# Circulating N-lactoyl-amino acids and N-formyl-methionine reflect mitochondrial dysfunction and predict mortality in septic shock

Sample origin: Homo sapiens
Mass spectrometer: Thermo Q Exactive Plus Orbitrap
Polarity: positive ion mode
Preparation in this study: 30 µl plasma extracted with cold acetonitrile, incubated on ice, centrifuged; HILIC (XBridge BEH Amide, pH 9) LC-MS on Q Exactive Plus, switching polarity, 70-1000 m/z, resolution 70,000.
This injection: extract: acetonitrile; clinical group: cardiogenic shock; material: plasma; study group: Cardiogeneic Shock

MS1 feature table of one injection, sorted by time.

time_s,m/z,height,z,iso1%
140,465.787,6.1e5,-,-
140,130.086,5.3e5,1,8
140,393.151,4.5e5,1,23
140,241.093,4.0e5,1,10
140,136.039,3.0e5,-,-
140,554.058,1.8e5,3,137
140,338.034,1.8e5,-,-
140,326.015,1.6e5,-,-
140,872.541,1.6e5,-,-
140,496.301,1.6e5,-,-
140,365.254,9.3e4,-,-
140,555.396,9.0e4,-,-
140,533.341,7.9e4,2,64
140,339.236,7.3e4,-,-
140,148.076,7.1e4,-,-
140,115.050,6.1e4,-,-
140,224.066,5.3e4,-,-
140,530.061,5.1e4,-,-
140,661.989,5.1e4,-,-
140,221.153,4.9e4,-,-
140,555.062,4.7e4,-,-
141,487.298,8.8e5,-,-
141,315.236,6.9e5,1,15
141,177.127,6.8e5,1,13
141,509.311,5.8e5,2,48
141,549.103,3.6e5,-,-
141,489.314,3.4e5,2,49
141,534.295,3.2e5,1,28
141,531.324,3.2e5,-,-
141,482.324,3.1e5,1,28
141,526.292,3.0e5,-,-
141,160.097,3.0e5,-,-
141,122.081,3.0e5,-,-
141,468.307,2.9e5,-,-
141,480.308,2.9e5,-,-
141,183.113,2.8e5,-,-
141,478.292,2.8e5,1,29
141,399.138,2.5e5,1,21
141,371.170,2.3e5,-,-
141,154.050,2.0e5,-,-
